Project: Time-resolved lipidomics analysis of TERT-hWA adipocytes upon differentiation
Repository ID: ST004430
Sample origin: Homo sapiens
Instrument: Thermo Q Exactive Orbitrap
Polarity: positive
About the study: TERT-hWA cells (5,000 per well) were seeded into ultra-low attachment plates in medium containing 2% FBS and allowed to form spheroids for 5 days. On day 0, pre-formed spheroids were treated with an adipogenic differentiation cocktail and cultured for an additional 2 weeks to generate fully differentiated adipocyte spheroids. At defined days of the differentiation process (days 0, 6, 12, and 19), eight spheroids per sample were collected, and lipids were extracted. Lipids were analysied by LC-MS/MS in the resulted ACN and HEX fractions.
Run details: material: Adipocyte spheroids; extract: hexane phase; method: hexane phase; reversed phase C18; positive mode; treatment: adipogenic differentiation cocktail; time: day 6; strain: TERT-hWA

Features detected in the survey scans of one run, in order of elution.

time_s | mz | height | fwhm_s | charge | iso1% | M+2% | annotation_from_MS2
943 | 796.6823 | 1.2e6 | 13 | 1 | 54 | 16 |
943 | 733.6137 | 4.7e5 | 13 | 1 | 51 | - |
946 | 869.7211 | 3.8e5 | 21 | 1 | 57 | - |
946 | 864.7658 | 2.8e5 | 19 | 1 | 54 | - |
948 | 846.2936 | 5.6e5 | 13 | 1 | 85 | 69 |
948 | 799.5072 | 4.1e5 | 13 | 1 | 47 | 18 |
951 | 778.5777 | 3.7e5 | 16 | 1 | 52 | - |
959 | 762.6616 | 9.7e5 | 21 | 1 | 53 | 17 | TG 44:3, C47H84O6 [M+NH4]+
959 | 767.6170 | 8.8e5 | 24 | 1 | 52 | 11 |
959 | 783.5909 | 3.2e5 | 21 | 1 | 47 | 17 |
964 | 980.2795 | 3.4e5 | 16 | 1 | 92 | 92 |
970 | 710.6305 | 4.5e5 | 16 | 1 | 44 | 13 | TG 40:1, C43H80O6 [M+NH4]+
970 | 715.5858 | 3.5e5 | 19 | 1 | 48 | - |
972 | 664.5887 | 2.8e5 | 19 | 1 | 42 | - |
975 | 529.4626 | 5.8e5 | 19 | 1 | 36 | - |
975 | 669.5440 | 3.9e5 | 19 | 1 | 47 | - |
980 | 736.6462 | 5.9e5 | 16 | 1 | 50 | - |
980 | 741.6014 | 5.0e5 | 19 | 1 | 49 | 13 |
996 | 414.2702 | 5.4e5 | 436 | - | - | - |
1002 | 724.6461 | 3.1e5 | 13 | 1 | 46 | - | TG 41:1, C44H82O6 [M+NH4]+
1002 | 729.6015 | 3.0e5 | 13 | 1 | 47 | - |
1004 | 672.6275 | 6.5e5 | 13 | 1 | 47 | - |
1004 | 650.6456 | 5.1e5 | 13 | 1 | 45 | - | Cer 42:1;O2, C42H83NO3 [M+H]+
1007 | 335.1256 | 5.2e5 | 436 | - | - | - |
1015 | 836.6560 | 4.3e5 | 16 | 1 | 62 | 19 |
1015 | 840.7080 | 2.8e5 | 19 | 1 | 53 | - | TG 50:6, C53H90O6 [M+NH4]+
1018 | 926.6665 | 1.1e7 | 13 | 1 | 69 | 24 |
1018 | 931.6215 | 6.0e6 | 13 | 1 | 69 | 23 |
1018 | 954.6973 | 3.8e6 | 16 | 1 | 74 | 26 |
1018 | 947.5953 | 3.6e6 | 13 | 1 | 68 | 28 |
1018 | 940.6817 | 3.6e5 | 13 | 1 | 71 | 27 |
1018 | 1054.2976 | 3.3e5 | 13 | 1 | 103 | 93 |
1020 | 1010.7603 | 2.9e5 | 16 | 1 | 84 | 27 |
1026 | 790.6926 | 8.7e6 | 16 | 1 | 55 | 17 | TG 46:3, C49H88O6 [M+NH4]+
1026 | 795.6478 | 5.4e6 | 19 | 1 | 53 | 15 | C49H88O6 [M+Na]+
1026 | 811.6217 | 1.6e6 | 19 | 1 | 54 | 18 |
1026 | 818.7234 | 1.0e6 | 16 | 1 | 56 | 17 |
1031 | 764.6772 | 2.4e6 | 24 | 1 | 53 | 15 |
1031 | 769.6326 | 1.7e6 | 27 | 1 | 50 | 15 |
1031 | 866.7242 | 4.5e5 | 16 | 1 | 60 | 28 | TG 52:7, C55H92O6 [M+NH4]+
1031 | 871.6798 | 3.5e5 | 19 | 1 | 56 | 26 |
1034 | 785.6066 | 5.1e5 | 27 | 1 | 48 | 18 |
1036 | 738.6617 | 4.1e5 | 19 | 1 | 53 | 15 | TG 42:1, C45H84O6 [M+NH4]+
1036 | 743.6171 | 2.9e5 | 19 | 1 | 51 | - |
1039 | 816.7085 | 9.7e5 | 24 | 1 | 60 | - |
1042 | 821.6639 | 8.2e5 | 27 | 1 | 52 | - |
1042 | 837.6379 | 2.9e5 | 32 | 1 | 60 | 23 |
1047 | 880.7181 | 4.3e5 | 13 | 1 | 62 | 23 |
1047 | 982.7296 | 2.7e5 | 19 | 1 | 78 | 23 |
1050 | 897.6952 | 6.6e5 | 16 | 1 | 66 | 23 |
1050 | 847.6797 | 5.1e5 | 48 | 1 | 57 | - |
1050 | 885.6728 | 3.8e5 | 16 | 1 | 61 | - |
1050 | 913.6694 | 3.1e5 | 16 | 1 | 66 | - |
1052 | 892.7401 | 7.3e5 | 16 | 1 | 65 | - | TG 54:8, C57H94O6 [M+NH4]+
1058 | 804.7087 | 4.0e5 | 19 | 1 | 61 | 17 | TG 47:3, C50H90O6 [M+NH4]+
1058 | 809.6640 | 3.4e5 | 19 | 1 | 59 | 14 |
1060 | 871.6801 | 2.7e5 | 19 | 1 | 60 | - |
1063 | 1128.3180 | 3.2e5 | 13 | 1 | 106 | - |
1065 | 413.2667 | 2.0e6 | 496 | - | - | - |
1065 | 301.1413 | 1.2e6 | 498 | 1 | 18 | - |
1073 | 915.6846 | 3.4e5 | 16 | 1 | 77 | 34 |
1076 | 873.6949 | 1.2e6 | 19 | 1 | 63 | 20 |
1076 | 894.7550 | 9.9e5 | 35 | 1 | 65 | - |
1076 | 899.7108 | 9.0e5 | 16 | 1 | 60 | - |
1076 | 889.6692 | 5.1e5 | 16 | 1 | 49 | - |
1079 | 868.7395 | 1.4e6 | 24 | 1 | 59 | - |
1084 | 842.7231 | 7.8e5 | 21 | 1 | 61 | - | TG 50:5, C53H92O6 [M+NH4]+
1087 | 818.7235 | 4.6e7 | 13 | 1 | 57 | 17 |
1087 | 823.6783 | 1.7e7 | 16 | 1 | 58 | 17 |
1087 | 846.7534 | 5.0e6 | 16 | 1 | 58 | 17 |
1087 | 839.6520 | 4.4e6 | 19 | 1 | 56 | 21 |
1087 | 902.8164 | 5.6e5 | 13 | 1 | 67 | 28 |
1087 | 832.7386 | 4.5e5 | 16 | 1 | 62 | - |
1087 | 891.6671 | 4.1e5 | 16 | 1 | 48 | - |
1087 | 888.8013 | 3.3e5 | 13 | 1 | 60 | - |
1087 | 874.7837 | 3.2e5 | 22 | 1 | 58 | - |
1092 | 982.7282 | 7.7e5 | 16 | 1 | 68 | 30 |
1098 | 792.7081 | 2.2e7 | 19 | 1 | 55 | 16 |
1098 | 797.6632 | 9.5e6 | 16 | 1 | 54 | 15 |
1098 | 844.7390 | 5.4e6 | 24 | 1 | 57 | - | TG 50:4, C53H94O6 [M+NH4]+
1098 | 813.6372 | 2.3e6 | 19 | 1 | 53 | 19 |
1098 | 876.8009 | 3.1e5 | 19 | 1 | 58 | - |
1100 | 766.6925 | 2.4e6 | 19 | 1 | 51 | 13 | TG 44:1, C47H88O6 [M+NH4]+
1100 | 873.7727 | 3.4e5 | 30 | - | - | - |
1103 | 849.6945 | 2.7e6 | 33 | 1 | 56 | - | C53H94NaO6+
1103 | 771.6480 | 1.1e6 | 16 | 1 | 55 | 15 | C47H88O6 [M+Na]+
1103 | 787.6222 | 2.9e5 | 16 | 1 | 45 | - |
1103 | 634.8771 | 2.9e5 | 920 | - | - | - |
1106 | 865.6695 | 7.7e5 | 33 | 1 | 57 | - |
1111 | 920.7712 | 8.7e5 | 19 | 1 | 63 | - |
1111 | 925.7265 | 5.8e5 | 19 | 1 | 69 | - |
1111 | 891.6845 | 3.4e5 | 51 | - | - | - |
1114 | 941.7006 | 2.6e5 | 16 | 1 | 65 | 32 |
1119 | 832.7399 | 1.6e6 | 19 | 1 | 58 | 20 | TG 49:3, C52H94O6 [M+NH4]+
1119 | 837.6952 | 1.1e6 | 19 | 1 | 58 | 15 |
1119 | 853.6693 | 3.1e5 | 22 | 1 | 57 | - |
1122 | 894.7556 | 1.5e6 | 16 | 1 | 60 | - |
1122 | 899.7109 | 1.1e6 | 16 | 1 | 63 | - |
1122 | 915.6850 | 4.6e5 | 16 | 1 | 65 | - |
1122 | 982.7296 | 4.0e5 | 14 | 1 | 67 | 29 |
1127 | 806.7244 | 1.2e6 | 19 | 1 | 52 | 14 | TG 47:2, C50H92O6 [M+NH4]+
1127 | 811.6797 | 8.2e5 | 19 | 1 | 56 | 14 | C50H92O6 [M+Na]+
1127 | 569.4338 | 4.2e5 | 46 | 1 | 41 | - |
1133 | 1072.7406 | 1.9e6 | 13 | 1 | 79 | 34 |
1133 | 1077.6957 | 6.3e5 | 13 | 1 | 84 | 34 |
1133 | 1100.7715 | 4.1e5 | 13 | 1 | 76 | 36 |
1133 | 1093.6700 | 3.9e5 | 13 | 1 | 76 | 34 |
1133 | 858.7551 | 3.4e5 | 51 | 1 | 58 | - | TG 51:4, C54H96O6 [M+NH4]+
1135 | 927.7418 | 8.7e5 | 16 | 1 | 64 | 22 | C59H100O6 [M+Na]+
1135 | 731.5983 | 4.1e5 | 16 | 1 | 54 | - |
1135 | 943.7159 | 3.6e5 | 16 | 1 | 61 | 25 |
1141 | 917.7002 | 6.1e5 | 19 | 1 | 65 | - |
1143 | 901.7259 | 1.8e6 | 19 | 1 | 63 | 20 |
1146 | 896.7699 | 4.2e6 | 19 | 1 | 64 | - |
1146 | 875.7106 | 1.1e6 | 51 | 1 | 64 | - | C55H96O6 [M+Na]+
1149 | 846.7548 | 6.8e7 | 19 | 1 | 58 | 19 | TG 50:3, C53H96O6 [M+NH4]+
1149 | 851.7096 | 1.9e7 | 16 | 1 | 59 | 18 | C53H96O6 [M+Na]+
1149 | 874.7837 | 5.5e6 | 22 | 1 | 62 | 20 |
1149 | 867.6833 | 4.2e6 | 16 | 1 | 59 | 23 |
1149 | 870.7541 | 3.3e6 | 16 | 1 | 61 | - |
1149 | 1130.8168 | 9.5e5 | 14 | 1 | 81 | 33 |
1149 | 930.8482 | 8.9e5 | 16 | 1 | 69 | 22 |
1149 | 919.6978 | 5.7e5 | 19 | 1 | 52 | - |
1149 | 916.8334 | 4.7e5 | 16 | 1 | 72 | 20 |
1149 | 902.8157 | 4.4e5 | 24 | 1 | 60 | - |
1149 | 888.8033 | 3.2e5 | 19 | 1 | 59 | - |
1151 | 846.6872 | 3.0e5 | 16 | - | - | - |
1157 | 922.7859 | 1.3e6 | 40 | 1 | 69 | - | TG 56:7, C59H100O6 [M+NH4]+
1157 | 877.7984 | 3.9e5 | 24 | - | - | - |
1160 | 820.7394 | 1.0e8 | 16 | 1 | 57 | 17 | TG 48:2, C51H94O6 [M+NH4]+
1160 | 825.6941 | 2.1e7 | 19 | 1 | 58 | 17 | C51H94O6 [M+Na]+
1160 | 872.7696 | 9.1e6 | 22 | 1 | 60 | - |
1160 | 849.7695 | 4.5e6 | 22 | 1 | 30 | 6 |
1160 | 841.6678 | 4.0e6 | 19 | 1 | 58 | 21 |
1160 | 904.8319 | 1.3e6 | 16 | 1 | 64 | 20 |
1160 | 890.8174 | 7.3e5 | 16 | 1 | 55 | 15 |
1160 | 549.4875 | 4.0e5 | 14 | 1 | 40 | - |
1160 | 547.4723 | 3.1e5 | 22 | 1 | 36 | - |
1165 | 877.7256 | 2.0e6 | 43 | 1 | 61 | - |
1165 | 893.6992 | 5.5e5 | 54 | 1 | 72 | - |
1168 | 794.7240 | 1.3e7 | 16 | 1 | 54 | 16 |
1168 | 799.6793 | 3.8e6 | 19 | 1 | 54 | 16 |
1171 | 815.6536 | 8.1e5 | 19 | 1 | 52 | 20 |
1173 | 948.8022 | 5.0e5 | 22 | 1 | 70 | - |
1173 | 953.7581 | 2.7e5 | 19 | 1 | 70 | - |
1176 | 768.7087 | 8.0e5 | 16 | 1 | 52 | 13 |
1176 | 773.6643 | 3.4e5 | 16 | 1 | 56 | - |
1179 | 860.7711 | 2.5e6 | 22 | 1 | 58 | 22 | TG 51:3, C54H98O6 [M+NH4]+
1181 | 865.7265 | 1.2e6 | 19 | 1 | 61 | 19 | C54H98O6 [M+Na]+
1181 | 881.7007 | 3.1e5 | 21 | 1 | 63 | 25 |
1184 | 927.7427 | 5.3e5 | 16 | 1 | 63 | - |
1190 | 834.7560 | 3.0e6 | 19 | 1 | 58 | 18 | TG 49:2, C52H96O6 [M+NH4]+
1190 | 839.7113 | 1.7e6 | 19 | 1 | 58 | 16 |
1190 | 903.7422 | 1.3e6 | 48 | 1 | 65 | - |
1190 | 919.7170 | 4.7e5 | 22 | 1 | 57 | - |
1190 | 855.6854 | 4.5e5 | 19 | 1 | 61 | 23 |
1192 | 886.7870 | 4.3e5 | 40 | 1 | 64 | - | TG 53:4, C56H100O6 [M+NH4]+
1195 | 498.9021 | 6.8e5 | 1038 | 1 | 9 | - |
1195 | 569.4340 | 3.5e5 | 38 | 1 | 37 | - |
1195 | 429.2408 | 2.7e5 | 43 | 1 | 31 | - |
1198 | 950.8180 | 9.4e5 | 21 | 1 | 69 | - | TG 58:7, C61H104O6 [M+NH4]+
1198 | 955.7735 | 5.5e5 | 19 | 1 | 69 | 23 | C61H104NaO6+
1198 | 813.6956 | 4.2e5 | 19 | 1 | 61 | 17 |
1200 | 808.7401 | 7.8e5 | 21 | 1 | 58 | - |
1200 | 624.8483 | 2.8e5 | 1054 | - | - | - |
1203 | 929.7576 | 1.5e6 | 21 | 1 | 69 | 23 | C59H102NaO6+
1203 | 945.7319 | 5.0e5 | 19 | 1 | 69 | 76 |
1206 | 924.8019 | 3.5e6 | 21 | 1 | 65 | - | TG 56:6, C59H102O6 [M+NH4]+
1208 | 879.7412 | 1.4e7 | 19 | 1 | 60 | 19 |
1208 | 895.7151 | 3.3e6 | 16 | 1 | 61 | 25 |
1208 | 874.6975 | 2.7e5 | 19 | 1 | 63 | - |
1211 | 874.7863 | 4.3e7 | 19 | 1 | 61 | 21 |
1211 | 902.8139 | 3.1e6 | 27 | 1 | 62 | 21 |
1211 | 898.7861 | 2.4e6 | 62 | 1 | 62 | - |
1211 | 958.8795 | 5.8e5 | 16 | 1 | 69 | 23 |
1211 | 944.8645 | 3.4e5 | 19 | 1 | 64 | 26 |
1211 | 930.8468 | 3.1e5 | 19 | 1 | 56 | - |
1216 | 905.7566 | 1.3e6 | 43 | 1 | 69 | - |
1219 | 853.7253 | 1.8e7 | 19 | 1 | 58 | 18 | C53H98O6 [M+Na]+
1219 | 869.6992 | 3.3e6 | 19 | 1 | 55 | 23 |
1219 | 912.8020 | 2.8e5 | 37 | 1 | 63 | - |
1221 | 848.7704 | 1.0e8 | 16 | 1 | 58 | 18 | TG 50:2, C53H98O6 [M+NH4]+
1221 | 900.8008 | 6.9e6 | 24 | 1 | 63 | - |
1221 | 932.8635 | 1.1e6 | 16 | 1 | 64 | 22 |
1221 | 918.8486 | 5.9e5 | 16 | 1 | 65 | 24 |
1221 | 921.7142 | 5.7e5 | 19 | 1 | 65 | - |
1221 | 905.8298 | 3.2e5 | 24 | 1 | 33 | - |
1221 | 575.5039 | 3.1e5 | 24 | 1 | 46 | - |
1227 | 829.7991 | 9.2e7 | 16 | 1 | 54 | 16 |
1227 | 834.7539 | 1.3e7 | 19 | 1 | 57 | 17 |
1227 | 828.7927 | 5.7e6 | 16 | - | - | - |
1227 | 857.8289 | 4.2e6 | 16 | 1 | 56 | 19 |
1227 | 850.7286 | 2.1e6 | 19 | 1 | 56 | 20 |
1227 | 913.8916 | 1.0e6 | 16 | 1 | 66 | 22 |
1227 | 833.7478 | 9.1e5 | 19 | - | - | - |
1227 | 570.5474 | 7.8e5 | 14 | 1 | 41 | - |
1227 | 899.8759 | 5.5e5 | 16 | 1 | 59 | - |
1227 | 902.7422 | 5.4e5 | 16 | - | - | - | C53H101NNaO8+
1227 | 885.8599 | 4.8e5 | 14 | 1 | 56 | - |
1227 | 843.8136 | 4.7e5 | 19 | 1 | 63 | - |
1227 | 871.8466 | 3.1e5 | 16 | 1 | 57 | - |
1227 | 856.8230 | 2.8e5 | 14 | - | - | - |
1227 | 523.4724 | 2.6e5 | 16 | - | - | - |
1230 | 549.4879 | 3.5e5 | 24 | - | - | - |
1232 | 822.7556 | 3.2e7 | 16 | 1 | 57 | 17 | TG 48:1, C51H96O6 [M+NH4]+
1232 | 906.8499 | 4.3e5 | 16 | 1 | 54 | - |
1235 | 827.7106 | 6.9e6 | 19 | 1 | 54 | 20 | C51H96O6 [M+Na]+
1235 | 843.6841 | 1.3e6 | 19 | 1 | 58 | 23 |
1235 | 730.5839 | 3.9e5 | 14 | 1 | 47 | - |
1240 | 888.8019 | 2.3e6 | 19 | 1 | 61 | 22 | TG 53:3, C56H102O6 [M+NH4]+
1240 | 952.8330 | 6.6e5 | 24 | 1 | 60 | - | TG 58:6, C61H106O6 [M+NH4]+
1243 | 796.7401 | 2.6e6 | 14 | 1 | 55 | 16 | TG 46:0, C49H94O6 [M+NH4]+
1243 | 801.6956 | 9.4e5 | 16 | 1 | 58 | 16 | C49H94NaO6+
1243 | 893.7576 | 7.7e5 | 22 | 1 | 66 | 19 | C56H102O6 [M+Na]+
1248 | 926.8171 | 1.6e6 | 38 | 1 | 64 | - | TG 56:5, C59H104O6 [M+NH4]+
1251 | 862.7868 | 2.9e6 | 22 | 1 | 63 | 20 | TG 51:2, C54H100O6 [M+NH4]+
1251 | 867.7423 | 1.4e6 | 19 | 1 | 59 | 19 | C54H100O6 [M+Na]+
1251 | 931.7735 | 8.0e5 | 19 | 1 | 65 | - | C59H104O6 [M+Na]+
1251 | 883.7167 | 3.5e5 | 19 | 1 | 60 | 26 |
1251 | 947.7479 | 2.8e5 | 16 | 1 | 51 | - |
1262 | 841.7271 | 6.3e5 | 16 | 1 | 63 | 14 |
1265 | 837.7745 | 7.3e5 | 22 | 1 | 32 | - |
1270 | 907.7730 | 9.2e6 | 19 | 1 | 62 | 21 | C57H104NaO6+
1270 | 923.7469 | 2.1e6 | 19 | 1 | 64 | 26 |
1270 | 986.9123 | 2.9e5 | 19 | 1 | 64 | 24 |
1273 | 902.8180 | 2.4e7 | 19 | 1 | 63 | 23 | TG 54:3, C57H104O6 [M+NH4]+
1273 | 930.8478 | 1.4e6 | 22 | 1 | 63 | 24 |
1275 | 928.8326 | 1.2e6 | 43 | 1 | 60 | - | TG 56:4, C59H106O6 [M+NH4]+
1275 | 933.7885 | 4.0e5 | 46 | 1 | 61 | - |
1275 | 810.7549 | 3.9e5 | 19 | 1 | 45 | - |
1281 | 876.8026 | 4.0e7 | 19 | 1 | 61 | 20 | TG 52:2, C55H102O6 [M+NH4]+
1281 | 881.7573 | 1.3e7 | 19 | 1 | 60 | 19 | C55H102O6 [M+Na]+
1281 | 897.7311 | 2.7e6 | 19 | 1 | 61 | 25 |
1281 | 960.8955 | 5.0e5 | 19 | 1 | 69 | 21 |
1281 | 946.8808 | 3.0e5 | 16 | 1 | 59 | - |
1281 | 949.7455 | 2.9e5 | 19 | 1 | 59 | - |
1289 | 954.8486 | 4.9e5 | 27 | 1 | 65 | - | TG 58:5, C61H108O6 [M+NH4]+
1294 | 850.7871 | 2.0e7 | 16 | 1 | 59 | 18 |
1294 | 855.7421 | 7.7e6 | 19 | 1 | 59 | 18 |
1294 | 871.7161 | 1.7e6 | 19 | 1 | 60 | 23 |
1294 | 934.8797 | 2.6e5 | 19 | 1 | 61 | - |
1297 | 362.9266 | 1.3e6 | 957 | - | - | - |
1297 | 916.8337 | 6.0e5 | 21 | 1 | 67 | - | TG 55:3, C58H106O6 [M+NH4]+
1297 | 921.7895 | 2.8e5 | 24 | 1 | 58 | - |
1310 | 824.7718 | 3.0e6 | 16 | 1 | 57 | 17 |
1310 | 829.7274 | 1.6e6 | 16 | 1 | 59 | 16 |
1310 | 890.8182 | 9.5e5 | 40 | 1 | 62 | 25 | TG 53:2, C56H104O6 [M+NH4]+
1310 | 845.7014 | 3.8e5 | 19 | 1 | 55 | 23 |
1313 | 895.7738 | 4.7e5 | 29 | 1 | 61 | 24 | C56H104O6 [M+Na]+
1318 | 429.2409 | 3.1e5 | 99 | 1 | 28 | - |
1324 | 935.8056 | 9.4e5 | 19 | 1 | 60 | 21 |
1324 | 255.0591 | 3.0e5 | 45 | - | - | - |
1326 | 930.8500 | 1.6e6 | 30 | 1 | 62 | 24 |
1326 | 864.8031 | 5.6e5 | 48 | 1 | 56 | - | TG 51:1, C54H102O6 [M+NH4]+
1326 | 569.4343 | 4.5e5 | 45 | - | - | - |
1326 | 869.7585 | 2.7e5 | 35 | 1 | 64 | 20 |
1332 | 956.8655 | 3.4e5 | 32 | 1 | 68 | - |
1337 | 283.2635 | 4.5e5 | 1200 | 1 | 21 | 23 | C18H35O2+
1340 | 419.3162 | 7.1e5 | 634 | 1 | 29 | - | C26H43O4+
1340 | 703.7101 | 3.1e5 | 21 | 1 | 41 | - |
1342 | 369.3522 | 8.2e7 | 16 | 1 | 29 | 4 | C27H45+
1342 | 675.6788 | 1.7e7 | 16 | 1 | 48 | 13 |
1342 | 904.8339 | 7.7e6 | 19 | 1 | 63 | 21 | TG 54:2, C57H106O6 [M+NH4]+
1342 | 391.2848 | 7.5e6 | 720 | 1 | 28 | 3 |
1342 | 680.6341 | 2.1e6 | 24 | 1 | 47 | 13 |
1342 | 1026.9970 | 1.6e6 | 16 | 1 | 83 | 35 |
1342 | 909.7892 | 1.2e6 | 30 | 1 | 61 | 19 | C57H106O6 [M+Na]+
1342 | 674.6727 | 1.1e6 | 16 | - | - | - |
1342 | 371.3160 | 6.6e5 | 881 | 1 | 26 | - | C22H43O4+
1342 | 386.3786 | 6.6e5 | 16 | 1 | 32 | - |
1342 | 488.8733 | 5.6e5 | 367 | - | - | - |
1342 | 447.3476 | 3.3e5 | 639 | 1 | 30 | - |
1342 | 361.2225 | 3.1e5 | 822 | - | - | - | Tributyl citrate, C18H32O7 [M+H]+
1342 | 838.7870 | 3.0e5 | 21 | 1 | 59 | - |
1342 | 410.8569 | 3.0e5 | 404 | - | - | - |
1342 | 257.2267 | 2.6e5 | 16 | - | - | - |
1345 | 294.9393 | 8.6e5 | 909 | - | - | - |
1345 | 556.8608 | 3.8e5 | 952 | - | - | - |
1345 | 447.9047 | 2.6e5 | 847 | - | - | - |
1348 | 430.9144 | 1.1e6 | 955 | - | - | - |
1353 | 354.2855 | 4.8e5 | 635 | - | - | - |
1353 | 566.8895 | 4.5e5 | 973 | - | - | - |
1356 | 878.8185 | 4.0e6 | 16 | 1 | 59 | 19 | TG 52:1, C55H104O6 [M+NH4]+
1356 | 883.7739 | 1.3e6 | 21 | 1 | 59 | 19 | C55H104O6 [M+Na]+
1372 | 852.8030 | 8.2e5 | 19 | 1 | 58 | 20 |
1372 | 857.7583 | 4.3e5 | 16 | 1 | 55 | - |
1377 | 958.8816 | 5.2e5 | 22 | 1 | 67 | 28 | TG 58:3, C61H112O6 [M+NH4]+
1377 | 963.8369 | 3.1e5 | 22 | 1 | 64 | - | C61H112NaO6+
1393 | 937.8214 | 2.6e5 | 27 | 1 | 63 | 24 |
1396 | 932.8659 | 4.7e5 | 27 | 1 | 63 | 29 | TG 56:2, C59H110O6 [M+NH4]+
1396 | 429.2410 | 3.1e5 | 260 | - | - | - |
1413 | 906.8511 | 3.5e5 | 22 | 1 | 64 | 23 | TG 54:1, C57H108O6 [M+NH4]+
1450 | 960.8970 | 2.7e5 | 27 | 1 | 65 | 24 | TG 58:2, C61H114O6 [M+NH4]+
1515 | 569.4342 | 4.7e5 | 268 | - | - | - |
1610 | 385.2743 | 2.6e5 | 865 | - | - | - |
1613 | 351.5781 | 4.8e5 | 292 | - | - | - |
1621 | 526.8640 | 4.6e5 | 257 | - | - | - |
1621 | 545.3401 | 4.3e5 | 770 | - | - | - |
1623 | 548.5048 | 4.4e6 | 623 | 1 | 39 | 8 |
1626 | 314.1471 | 5.2e5 | 830 | - | - | - |
1629 | 369.1255 | 5.4e5 | 833 | - | - | - |
1631 | 526.3624 | 7.1e5 | 319 | - | - | - |
1631 | 273.1850 | 2.7e5 | 720 | - | - | - |
1637 | 327.0784 | 9.2e5 | 795 | - | - | - |
1637 | 384.7726 | 5.9e5 | 910 | - | - | - |
1639 | 351.2436 | 7.1e5 | 231 | - | - | - |
1642 | 329.0054 | 2.0e6 | 929 | - | - | - |
1642 | 304.2486 | 8.8e5 | 609 | - | - | - | C16H34NO4+
1642 | 313.1929 | 5.9e5 | 916 | - | - | - |
1642 | 492.4057 | 4.4e5 | 612 | - | - | - | C30H54NO4+
1647 | 279.1594 | 6.2e6 | 881 | - | - | - | C16H23O4+
1647 | 284.9615 | 1.1e6 | 432 | - | - | - | C6H12Cl3O4P [M+H]+
1655 | 327.0084 | 2.1e6 | 932 | 1 | 11 | - |
1655 | 251.1856 | 7.7e5 | 1318 | - | - | - | C12H27O5+
1658 | 280.1628 | 1.1e6 | 881 | - | - | - |
1663 | 378.2491 | 2.7e5 | 833 | - | - | - |
1666 | 331.2028 | 2.8e5 | 712 | - | - | - |
1668 | 297.2426 | 2.8e5 | 940 | - | - | - |
1674 | 313.1437 | 2.3e6 | 926 | - | - | - | C19H20O4 [M+H]+
1682 | 251.0471 | 3.3e5 | 892 | - | - | - |
1684 | 286.9585 | 1.1e6 | 537 | - | - | - |
1687 | 288.9556 | 3.6e5 | 432 | - | - | - |
1690 | 331.0024 | 6.4e5 | 921 | - | - | - |
1716 | 330.2196 | 2.9e5 | 1310 | - | - | - |
1724 | 287.2220 | 4.7e5 | 609 | - | - | - |
1732 | 277.1286 | 4.4e5 | 953 | - | - | - | C12H21O7+
1748 | 259.1908 | 5.3e5 | 942 | - | - | - |
1750 | 438.3796 | 5.1e5 | 1272 | - | - | - | C23H52NO6+
1761 | 482.4060 | 4.3e5 | 1266 | - | - | - | C25H56NO7+
1798 | 271.1461 | 4.8e5 | 760 | - | - | - |
1830 | 394.3533 | 4.8e5 | 1307 | - | - | - | C21H48NO5+
1891 | 284.9104 | 3.0e5 | 305 | - | - | - |
1899 | 526.4324 | 3.4e5 | 1291 | - | - | - | C27H60NO8+
1923 | 553.4600 | 8.1e5 | 435 | 1 | 38 | - |
1928 | 413.2668 | 3.0e6 | 612 | - | - | - |
1931 | 441.2983 | 3.1e5 | 612 | 1 | 29 | - |
1933 | 383.2046 | 4.8e5 | 725 | 1 | 23 | - |
1933 | 302.1448 | 3.8e5 | 615 | - | - | - |
1939 | 267.1723 | 3.1e5 | 1237 | - | - | - |
1939 | 267.1958 | 3.1e5 | 972 | - | - | - |
1941 | 414.2704 | 7.8e5 | 612 | - | - | - |
1944 | 335.1257 | 8.6e5 | 668 | - | - | - |
1947 | 301.1414 | 2.1e6 | 615 | - | - | - |
1947 | 309.2040 | 2.8e5 | 604 | - | - | - |
1952 | 312.3628 | 6.4e5 | 1312 | - | - | - |
1952 | 340.9291 | 5.1e5 | 416 | - | - | - |
1952 | 272.9417 | 3.9e5 | 437 | - | - | - |
1955 | 420.8855 | 9.7e5 | 160 | - | - | - |
1955 | 352.8978 | 8.7e5 | 220 | - | - | - |
1955 | 488.8732 | 7.9e5 | 125 | - | - | - |
1955 | 556.8607 | 6.3e5 | 59 | - | - | - |
1955 | 624.8481 | 5.5e5 | 19 | - | - | - |
1955 | 326.3784 | 4.9e5 | 1350 | 1 | 22 | - |
1955 | 692.8355 | 4.6e5 | 13 | - | - | - |
1955 | 255.0591 | 4.2e5 | 604 | - | - | - |
1955 | 408.9168 | 4.1e5 | 218 | - | - | - |
1955 | 447.9046 | 3.8e5 | 136 | - | - | - |
1955 | 379.9170 | 3.8e5 | 157 | - | - | - |
1955 | 299.1106 | 3.5e5 | 620 | - | - | - |
1955 | 476.9044 | 3.5e5 | 125 | 1 | 24 | - |
1955 | 422.8822 | 3.4e5 | 144 | - | - | - |
1955 | 354.8947 | 3.0e5 | 186 | - | - | - |
1955 | 515.8925 | 2.8e5 | 72 | - | - | - |
1957 | 668.8707 | 9.9e5 | 11 | - | - | - |
1957 | 273.1676 | 7.8e5 | 226 | 1 | 13 | - |
1957 | 760.8229 | 4.3e5 | 13 | - | - | - |
1957 | 600.8834 | 4.3e5 | 8 | - | - | - |
1957 | 771.3535 | 3.3e5 | 8 | 2 | 148 | - |
1957 | 737.3598 | 3.1e5 | 11 | - | - | - |
1957 | 765.8377 | 3.0e5 | 8 | 1 | 49 | - |
1957 | 259.1519 | 2.8e5 | 72 | - | - | - |
1957 | 257.1362 | 2.7e5 | 16 | - | - | - |
1957 | 828.8104 | 2.7e5 | 13 | - | - | - |
1957 | 544.8920 | 2.7e5 | 37 | 1 | 23 | - |
1957 | 833.8252 | 2.6e5 | 8 | - | - | - |
1957 | 669.3720 | 2.6e5 | 8 | - | - | - |
1960 | 362.9266 | 1.5e7 | 13 | 1 | 5 | 2 |
1960 | 430.9144 | 1.5e7 | 13 | 1 | 7 | 2 |
1960 | 498.9019 | 1.1e7 | 11 | 1 | 8 | 3 |
1960 | 294.9392 | 7.6e6 | 13 | 1 | 4 | - |
1960 | 566.8895 | 7.6e6 | 11 | 1 | 9 | 4 |
1960 | 634.8768 | 6.0e6 | 11 | 1 | 10 | 3 |
1960 | 702.8643 | 5.2e6 | 11 | 1 | 11 | 3 |
1960 | 770.8517 | 3.9e6 | 11 | 1 | 13 | - |
1960 | 838.8390 | 3.2e6 | 11 | 1 | 13 | - |
1960 | 906.8266 | 2.2e6 | 11 | 1 | 17 | - |
1960 | 974.8143 | 1.8e6 | 11 | 1 | 17 | - |
1960 | 1042.8018 | 1.2e6 | 11 | - | - | - |
1960 | 736.8580 | 1.2e6 | 11 | - | - | - |
1960 | 804.8454 | 1.1e6 | 11 | - | - | - |
1960 | 378.9006 | 8.8e5 | 11 | - | - | - |
1960 | 446.8883 | 8.7e5 | 11 | - | - | - |
1960 | 1110.7895 | 8.1e5 | 11 | - | - | - |
1960 | 872.8329 | 8.1e5 | 11 | - | - | - |
1960 | 940.8207 | 6.7e5 | 11 | - | - | - |
1960 | 514.8760 | 6.0e5 | 14 | - | - | - |
1960 | 1178.7771 | 5.5e5 | 11 | - | - | - |
1960 | 310.9131 | 4.7e5 | 11 | - | - | - |
1960 | 582.8633 | 4.7e5 | 14 | - | - | - |
1960 | 300.8956 | 4.4e5 | 11 | - | - | - |
1960 | 368.8830 | 3.9e5 | 8 | - | - | - |
1960 | 436.8710 | 3.6e5 | 11 | - | - | - |
1960 | 650.8507 | 3.1e5 | 11 | - | - | - |
1960 | 718.8384 | 2.9e5 | 14 | - | - | - |
1960 | 504.8587 | 2.7e5 | 11 | - | - | - |
1963 | 324.2172 | 2.9e5 | 19 | 1 | 23 | - |
